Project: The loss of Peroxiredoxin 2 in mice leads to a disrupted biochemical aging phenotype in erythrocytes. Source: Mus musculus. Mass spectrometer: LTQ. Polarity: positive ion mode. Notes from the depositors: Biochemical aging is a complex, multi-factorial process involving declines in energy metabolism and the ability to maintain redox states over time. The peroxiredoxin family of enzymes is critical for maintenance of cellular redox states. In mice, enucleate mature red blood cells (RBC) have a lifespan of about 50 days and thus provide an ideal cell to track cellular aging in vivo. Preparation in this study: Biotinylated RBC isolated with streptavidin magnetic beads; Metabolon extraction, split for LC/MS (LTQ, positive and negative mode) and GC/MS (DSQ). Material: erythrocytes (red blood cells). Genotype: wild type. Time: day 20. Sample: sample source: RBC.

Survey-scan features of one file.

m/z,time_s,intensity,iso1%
803.0,354,7.1e5,54
798.7,354,5.2e5,-
407.6,354,3.6e5,27
406.5,354,1.8e5,-
795.7,354,1.5e5,-
797.4,354,2.3e6,-
450.0,354,5.6e5,28
413.3,354,4.9e5,28
802.4,354,2.7e5,-
801.4,354,1.2e5,-
766.3,355,5.9e5,47
388.1,355,1.0e5,33
758.5,357,1.5e6,42
780.5,357,3.3e5,50
701.5,359,1.4e5,36
826.7,360,1.6e6,51
825.8,360,8.3e5,-
418.4,360,3.0e5,-
836.3,360,1.0e5,-
433.4,360,9.2e4,-
810.2,360,1.6e6,-
410.2,360,7.5e5,-
395.1,360,3.3e7,22
806.8,360,1.5e7,-
454.0,360,1.0e6,33
809.7,360,6.6e5,-
808.8,360,5.2e5,-
801.9,360,2.5e5,-
495.7,360,1.6e5,-
426.1,360,1.2e5,-
805.3,361,4.1e7,-
811.0,361,9.5e6,49
411.5,361,3.2e6,14
762.5,361,1.7e6,43
787.6,361,7.0e5,-
409.5,361,5.3e5,-
748.4,361,1.5e5,33
408.0,361,1.5e5,-
796.5,361,1.1e5,-
620.9,361,9.3e4,-
818.6,361,9.1e4,-
794.5,361,9.0e4,-
786.6,361,8.3e5,-
784.5,361,3.2e5,-
785.7,361,2.6e5,-
453.4,361,2.6e5,-
417.4,362,1.1e6,-
161.0,363,1.6e5,-
826.4,364,2.9e5,58
742.3,364,1.2e5,49
825.3,364,2.0e5,-
824.3,364,1.3e5,-
409.1,366,5.2e5,-
177.0,366,3.2e5,-
411.2,366,2.6e5,-
819.5,366,1.5e5,52
408.5,366,1.1e5,-
328.8,366,9.6e4,-
172.9,367,8.6e5,-
174.9,367,5.3e5,21
208.0,367,1.1e5,-
206.1,367,1.3e5,-
180.2,367,9.9e4,-
204.7,367,4.1e5,-
198.2,367,1.4e5,-
359.3,368,4.0e5,24
811.0,368,6.0e5,55
788.5,368,5.3e5,57
805.5,368,4.2e5,-
206.7,368,2.8e5,-
827.8,368,1.9e5,-
418.5,368,1.8e5,-
431.4,368,1.4e5,-
825.7,368,1.3e5,-
824.7,368,1.3e5,-
433.4,368,1.1e5,-
204.0,368,1.1e5,-
826.2,369,5.0e5,-
806.0,369,2.0e5,-
840.5,369,1.1e5,68
484.0,369,2.2e5,24
355.2,369,1.8e5,-
391.1,369,1.6e5,-
198.9,370,2.9e5,-
806.7,370,1.4e5,-
180.7,370,1.3e6,-
208.7,370,2.0e5,-
806.4,370,1.6e5,-
148.9,371,6.9e5,-
200.9,371,1.3e5,-
194.8,371,4.2e5,-
179.2,371,9.1e4,-
302.6,371,9.0e4,-
810.5,371,1.0e5,-
412.1,372,1.8e5,-
784.5,372,1.9e5,66
338.3,372,1.1e5,33
826.7,373,1.8e5,-
828.7,373,1.5e5,-
431.3,373,9.3e4,-
